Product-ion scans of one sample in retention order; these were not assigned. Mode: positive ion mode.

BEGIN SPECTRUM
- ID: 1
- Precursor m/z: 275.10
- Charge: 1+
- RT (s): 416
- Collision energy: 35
Product m/z	INTENSITY
232.13	151
231.29	29
188.25	44
187.34	11
153.06	278
152.07	345
139.05	756
138.05	999
95.08	48
94.03	64
END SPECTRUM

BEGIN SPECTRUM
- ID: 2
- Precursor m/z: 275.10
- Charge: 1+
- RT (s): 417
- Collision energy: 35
Product m/z	INTENSITY
231.10	92
187.19	36
152.03	354
138.06	999
94.02	59
END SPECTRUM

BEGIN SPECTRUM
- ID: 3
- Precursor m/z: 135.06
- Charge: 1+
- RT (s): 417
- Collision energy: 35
Product m/z	INTENSITY
116.98	127
103.01	16
88.93	999
75.09	58
END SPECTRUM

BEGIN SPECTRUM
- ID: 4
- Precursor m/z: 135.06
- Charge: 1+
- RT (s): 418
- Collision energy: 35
Product m/z	INTENSITY
117.00	122
106.96	11
102.95	16
88.98	999
74.99	51
END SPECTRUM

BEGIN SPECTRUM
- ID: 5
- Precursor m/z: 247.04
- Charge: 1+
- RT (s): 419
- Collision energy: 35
Product m/z	INTENSITY
229.07	999
201.06	18
169.07	13
167.06	23
END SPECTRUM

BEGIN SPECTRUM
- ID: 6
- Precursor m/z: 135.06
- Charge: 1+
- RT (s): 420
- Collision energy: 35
Product m/z	INTENSITY
117.00	130
107.07	15
103.03	14
88.98	999
74.98	37
END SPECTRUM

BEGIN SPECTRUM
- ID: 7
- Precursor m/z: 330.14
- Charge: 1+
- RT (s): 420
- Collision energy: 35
Product m/z	INTENSITY
312.94	95
312.34	69
294.94	999
276.95	74
259.11	214
258.49	40
241.11	31
217.00	27
198.16	29
162.95	28
145.11	10
END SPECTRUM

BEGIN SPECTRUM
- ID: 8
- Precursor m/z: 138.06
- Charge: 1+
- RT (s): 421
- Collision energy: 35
Product m/z	INTENSITY
138.06	999
127.06	44
125.09	65
122.20	25
121.11	184
120.15	145
119.07	976
118.42	34
116.96	11
115.11	10
110.13	58
109.08	41
102.03	37
100.99	74
96.12	17
94.99	162
93.94	70
93.10	74
92.08	47
91.11	100
90.04	73
89.03	61
81.09	60
78.02	11
72.93	12
67.16	25
63.00	134
53.11	16
END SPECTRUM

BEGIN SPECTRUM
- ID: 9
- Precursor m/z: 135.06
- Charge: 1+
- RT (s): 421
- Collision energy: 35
Product m/z	INTENSITY
116.98	125
107.11	11
103.01	12
88.94	999
75.07	42
END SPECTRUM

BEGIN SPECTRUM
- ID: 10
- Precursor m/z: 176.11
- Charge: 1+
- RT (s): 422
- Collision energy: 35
Product m/z	INTENSITY
159.09	21
158.07	304
140.85	12
139.84	40
132.07	17
129.98	852
117.00	27
116.10	42
113.02	279
112.03	999
70.97	12
69.96	32
END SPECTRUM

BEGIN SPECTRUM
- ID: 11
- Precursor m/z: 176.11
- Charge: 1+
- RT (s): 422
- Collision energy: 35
Product m/z	INTENSITY
160.13	40
159.03	250
141.05	24
134.05	22
131.02	651
117.07	59
114.02	17
113.02	999
71.07	41
END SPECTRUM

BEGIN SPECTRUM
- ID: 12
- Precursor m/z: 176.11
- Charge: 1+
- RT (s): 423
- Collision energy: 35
Product m/z	INTENSITY
159.02	17
158.07	311
139.81	34
130.01	807
117.09	28
115.99	42
113.13	304
112.00	999
71.02	12
69.98	33
END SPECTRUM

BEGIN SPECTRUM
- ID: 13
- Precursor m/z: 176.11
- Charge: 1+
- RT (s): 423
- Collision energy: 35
Product m/z	INTENSITY
160.09	33
159.05	265
140.91	35
134.08	15
130.98	652
117.05	58
114.11	15
113.02	999
70.98	35
END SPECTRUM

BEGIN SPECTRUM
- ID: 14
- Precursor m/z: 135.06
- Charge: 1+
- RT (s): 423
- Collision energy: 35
Product m/z	INTENSITY
116.97	126
107.06	11
103.03	16
88.90	999
74.99	36
END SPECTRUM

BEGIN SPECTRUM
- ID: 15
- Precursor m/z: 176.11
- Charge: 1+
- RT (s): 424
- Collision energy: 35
Product m/z	INTENSITY
159.17	14
158.06	305
139.91	39
129.95	857
117.08	22
116.06	47
113.00	288
112.02	999
71.08	16
70.10	34
END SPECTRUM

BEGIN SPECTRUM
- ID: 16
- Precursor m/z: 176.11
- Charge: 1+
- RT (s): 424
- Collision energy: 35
Product m/z	INTENSITY
160.10	33
159.10	247
140.77	33
134.09	17
131.11	651
117.11	49
114.08	17
112.99	999
71.04	38
END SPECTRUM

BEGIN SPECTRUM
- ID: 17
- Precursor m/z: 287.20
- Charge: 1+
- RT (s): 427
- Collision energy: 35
Product m/z	INTENSITY
158.17	12
144.10	999
END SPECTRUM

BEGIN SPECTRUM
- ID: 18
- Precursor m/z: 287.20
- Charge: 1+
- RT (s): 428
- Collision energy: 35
Product m/z	INTENSITY
159.15	12
158.00	12
145.14	911
144.13	999
END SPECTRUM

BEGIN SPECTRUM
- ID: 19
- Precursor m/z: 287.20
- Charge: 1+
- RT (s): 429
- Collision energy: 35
Product m/z	INTENSITY
158.19	10
144.12	999
END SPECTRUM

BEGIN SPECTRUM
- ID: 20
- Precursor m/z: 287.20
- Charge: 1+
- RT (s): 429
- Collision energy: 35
Product m/z	INTENSITY
159.15	11
158.15	14
145.12	889
144.15	999
126.05	12
END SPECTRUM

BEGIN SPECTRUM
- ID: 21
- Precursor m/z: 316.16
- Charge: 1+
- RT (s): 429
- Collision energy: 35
Product m/z	INTENSITY
306.43	17
298.99	929
298.29	278
297.41	67
296.56	11
272.12	18
271.17	13
270.20	11
254.13	10
241.14	11
240.23	14
239.17	10
193.18	10
154.07	999
153.10	222
152.11	26
137.07	302
136.26	66
119.10	13
109.13	24
101.04	16
END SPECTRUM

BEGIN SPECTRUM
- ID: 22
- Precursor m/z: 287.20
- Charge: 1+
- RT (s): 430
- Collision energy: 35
Product m/z	INTENSITY
158.20	13
155.12	35
144.08	999
END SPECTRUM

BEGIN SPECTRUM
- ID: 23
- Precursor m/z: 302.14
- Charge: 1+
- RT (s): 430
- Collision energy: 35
Product m/z	INTENSITY
293.08	10
284.16	74
266.13	25
212.20	16
182.14	15
140.05	999
122.07	356
END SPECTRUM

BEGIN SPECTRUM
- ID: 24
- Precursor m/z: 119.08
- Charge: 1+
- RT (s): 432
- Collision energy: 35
Product m/z	INTENSITY
72.97	999
END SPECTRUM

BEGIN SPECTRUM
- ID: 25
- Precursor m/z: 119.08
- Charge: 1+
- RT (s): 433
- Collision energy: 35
Product m/z	INTENSITY
72.99	999
END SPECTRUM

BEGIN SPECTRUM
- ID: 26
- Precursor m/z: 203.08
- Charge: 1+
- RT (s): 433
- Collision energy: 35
Product m/z	INTENSITY
196.09	30
188.08	885
187.07	447
182.20	31
177.07	136
173.09	662
169.11	138
163.08	10
161.14	64
159.05	593
157.13	29
147.12	11
145.12	70
144.10	999
133.04	11
129.08	10
127.12	53
120.12	336
118.11	41
117.04	13
115.09	37
102.02	238
101.06	17
88.08	20
87.08	12
73.98	410
72.03	36
END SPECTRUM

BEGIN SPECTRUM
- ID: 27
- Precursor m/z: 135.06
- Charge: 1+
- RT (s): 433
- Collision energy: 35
Product m/z	INTENSITY
116.95	128
88.97	999
88.10	14
74.95	24
END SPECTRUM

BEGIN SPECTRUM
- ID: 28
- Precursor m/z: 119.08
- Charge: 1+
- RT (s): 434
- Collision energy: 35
Product m/z	INTENSITY
74.05	23
73.00	999
72.04	240
END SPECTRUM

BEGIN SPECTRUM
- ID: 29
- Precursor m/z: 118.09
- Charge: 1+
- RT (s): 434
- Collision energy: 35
Product m/z	INTENSITY
71.98	999
END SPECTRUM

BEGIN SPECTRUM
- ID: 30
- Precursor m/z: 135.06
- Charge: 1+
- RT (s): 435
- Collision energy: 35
Product m/z	INTENSITY
117.05	111
88.94	999
75.06	20
END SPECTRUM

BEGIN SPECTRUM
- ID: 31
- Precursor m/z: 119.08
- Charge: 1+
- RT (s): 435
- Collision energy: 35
Product m/z	INTENSITY
74.02	28
73.02	999
72.01	262
END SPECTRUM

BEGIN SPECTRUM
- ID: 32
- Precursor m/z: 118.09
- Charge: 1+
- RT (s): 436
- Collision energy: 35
Product m/z	INTENSITY
71.98	999
END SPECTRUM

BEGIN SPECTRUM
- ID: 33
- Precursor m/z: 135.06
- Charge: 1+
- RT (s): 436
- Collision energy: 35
Product m/z	INTENSITY
116.91	122
107.08	11
103.08	10
88.94	999
74.94	24
END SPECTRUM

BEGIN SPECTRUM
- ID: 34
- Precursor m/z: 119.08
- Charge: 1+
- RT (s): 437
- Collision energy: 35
Product m/z	INTENSITY
73.99	27
73.01	999
72.05	263
END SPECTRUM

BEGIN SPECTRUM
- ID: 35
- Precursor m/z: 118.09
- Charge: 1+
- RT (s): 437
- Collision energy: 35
Product m/z	INTENSITY
71.99	999
END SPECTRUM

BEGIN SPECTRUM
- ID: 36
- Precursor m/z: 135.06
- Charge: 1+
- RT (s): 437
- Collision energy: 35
Product m/z	INTENSITY
116.92	122
88.91	999
75.04	24
END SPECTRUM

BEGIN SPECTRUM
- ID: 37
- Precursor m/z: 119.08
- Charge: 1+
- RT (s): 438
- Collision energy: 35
Product m/z	INTENSITY
74.04	26
72.99	999
72.01	250
END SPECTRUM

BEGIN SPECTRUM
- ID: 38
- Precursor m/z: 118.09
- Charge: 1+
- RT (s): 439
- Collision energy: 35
Product m/z	INTENSITY
99.94	19
72.00	999
END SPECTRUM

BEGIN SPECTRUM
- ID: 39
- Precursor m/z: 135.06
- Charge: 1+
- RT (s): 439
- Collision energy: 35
Product m/z	INTENSITY
117.03	115
88.92	999
75.05	23
END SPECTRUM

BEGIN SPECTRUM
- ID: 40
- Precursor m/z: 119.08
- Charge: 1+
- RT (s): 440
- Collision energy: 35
Product m/z	INTENSITY
101.06	15
73.94	25
72.95	999
72.06	252
END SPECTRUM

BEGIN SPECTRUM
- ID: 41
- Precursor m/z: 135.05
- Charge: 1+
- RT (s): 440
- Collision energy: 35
Product m/z	INTENSITY
117.00	125
103.11	12
88.98	999
74.97	21
END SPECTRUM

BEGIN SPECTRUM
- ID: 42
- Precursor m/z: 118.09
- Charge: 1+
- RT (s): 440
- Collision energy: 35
Product m/z	INTENSITY
101.01	26
99.96	30
71.95	999
END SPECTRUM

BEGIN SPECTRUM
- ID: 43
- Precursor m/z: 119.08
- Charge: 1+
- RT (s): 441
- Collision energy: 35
Product m/z	INTENSITY
100.97	13
72.96	999
END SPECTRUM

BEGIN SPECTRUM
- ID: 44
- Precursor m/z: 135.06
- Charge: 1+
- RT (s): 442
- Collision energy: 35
Product m/z	INTENSITY
116.95	126
103.06	14
88.90	999
75.00	39
END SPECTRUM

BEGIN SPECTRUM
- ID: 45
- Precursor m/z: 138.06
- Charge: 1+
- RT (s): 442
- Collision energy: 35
Product m/z	INTENSITY
138.06	890
134.78	205
131.10	102
130.37	71
128.64	170
126.11	999
123.92	108
121.25	185
119.99	428
117.09	650
116.21	84
115.09	118
112.92	196
110.20	308
109.04	107
108.10	86
106.06	163
101.05	107
100.14	82
98.98	53
96.91	149
96.08	108
94.00	194
93.07	123
92.12	163
91.08	179
82.12	55
70.98	59
END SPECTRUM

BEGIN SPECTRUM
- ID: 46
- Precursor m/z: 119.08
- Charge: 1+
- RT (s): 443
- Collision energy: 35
Product m/z	INTENSITY
101.07	11
73.00	999
END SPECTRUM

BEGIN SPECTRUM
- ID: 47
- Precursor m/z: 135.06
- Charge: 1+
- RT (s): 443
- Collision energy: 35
Product m/z	INTENSITY
116.95	132
103.05	13
88.96	999
75.05	25
END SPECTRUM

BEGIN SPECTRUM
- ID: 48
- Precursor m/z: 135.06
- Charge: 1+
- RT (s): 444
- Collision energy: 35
Product m/z	INTENSITY
117.09	112
116.48	12
107.02	15
103.02	12
88.98	999
74.99	22
END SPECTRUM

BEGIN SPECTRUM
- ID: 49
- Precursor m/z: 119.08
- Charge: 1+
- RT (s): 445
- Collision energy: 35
Product m/z	INTENSITY
101.98	11
101.04	16
73.00	999
END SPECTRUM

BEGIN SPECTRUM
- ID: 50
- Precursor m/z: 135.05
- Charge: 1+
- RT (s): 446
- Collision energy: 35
Product m/z	INTENSITY
116.99	114
88.99	999
74.93	27
END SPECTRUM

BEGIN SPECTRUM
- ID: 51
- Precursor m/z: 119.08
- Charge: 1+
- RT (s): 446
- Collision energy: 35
Product m/z	INTENSITY
101.99	11
100.98	19
72.98	999
END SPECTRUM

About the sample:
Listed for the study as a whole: Medicago truncatula, blank sample
Instrument: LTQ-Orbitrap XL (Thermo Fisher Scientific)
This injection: cultivar: Jemalong A17; treatment: 15N-labeled; organism: Medicago truncatula; tissue: shoot
Title: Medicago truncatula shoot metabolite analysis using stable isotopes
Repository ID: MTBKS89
